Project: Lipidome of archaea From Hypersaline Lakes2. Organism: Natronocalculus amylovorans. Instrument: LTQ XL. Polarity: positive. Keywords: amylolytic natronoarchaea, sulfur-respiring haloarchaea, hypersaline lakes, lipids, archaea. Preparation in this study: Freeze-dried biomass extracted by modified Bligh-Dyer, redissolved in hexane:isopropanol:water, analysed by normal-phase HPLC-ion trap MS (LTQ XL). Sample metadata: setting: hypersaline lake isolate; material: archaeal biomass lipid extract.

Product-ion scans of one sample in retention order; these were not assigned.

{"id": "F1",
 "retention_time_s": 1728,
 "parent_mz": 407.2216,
 "productMz": [360.122,361.179,362.156],
 "RelativeIntensity": [100,28,3]}

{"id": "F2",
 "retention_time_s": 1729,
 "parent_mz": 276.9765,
 "productMz": [217.046,259.055,215.059,192.978,233.160],
 "RelativeIntensity": [100,16,6,4,3]}

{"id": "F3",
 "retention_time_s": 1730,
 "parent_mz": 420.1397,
 "productMz": [313.063,392.048,302.068,400.966,402.790,225.953,360.945,418.105,274.836,303.018,166.907,314.081,401.902,148.977],
 "RelativeIntensity": [100,76,54,41,38,34,27,27,23,22,20,20,18,17]}

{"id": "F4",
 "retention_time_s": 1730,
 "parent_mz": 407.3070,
 "productMz": [360.206,361.150,362.133],
 "RelativeIntensity": [100,23,4]}

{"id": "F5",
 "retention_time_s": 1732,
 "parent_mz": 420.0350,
 "productMz": [312.942,301.904,392.001,402.873,225.875,400.852,401.951,314.006,327.031,359.987,149.044,166.929,393.033,360.917],
 "RelativeIntensity": [100,65,60,41,37,31,23,23,20,20,17,16,16,16]}

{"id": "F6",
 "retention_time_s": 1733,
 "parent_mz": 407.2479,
 "productMz": [360.143,361.141,362.244],
 "RelativeIntensity": [100,24,3]}

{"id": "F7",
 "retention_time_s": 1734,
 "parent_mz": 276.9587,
 "productMz": [217.014,198.913,259.048,203.203,177.131,215.060,109.016],
 "RelativeIntensity": [100,19,16,5,5,4,3]}

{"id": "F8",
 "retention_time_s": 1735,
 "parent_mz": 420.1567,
 "productMz": [313.084,392.149,301.995,402.978,225.963,401.061,361.043,148.972,166.913,393.086,314.067,274.794,127.034,418.107],
 "RelativeIntensity": [100,97,81,68,50,47,40,34,31,30,25,22,22,22]}

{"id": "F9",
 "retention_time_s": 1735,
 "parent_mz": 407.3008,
 "productMz": [360.125,361.227,362.219],
 "RelativeIntensity": [100,30,3]}

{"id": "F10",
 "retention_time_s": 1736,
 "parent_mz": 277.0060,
 "productMz": [216.999,277.007,217.947,259.075,121.033,200.183],
 "RelativeIntensity": [100,33,12,9,6,5]}

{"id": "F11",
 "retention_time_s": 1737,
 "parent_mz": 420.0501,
 "productMz": [312.973,392.165,302.062,402.913,400.892,361.054,225.961,167.009,314.004,382.884,274.860,401.940,393.109,127.007],
 "RelativeIntensity": [100,76,70,67,55,41,41,33,32,32,26,26,25,25]}

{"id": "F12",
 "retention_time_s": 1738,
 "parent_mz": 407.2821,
 "productMz": [360.131,361.148,407.282,362.163],
 "RelativeIntensity": [100,27,5,4]}
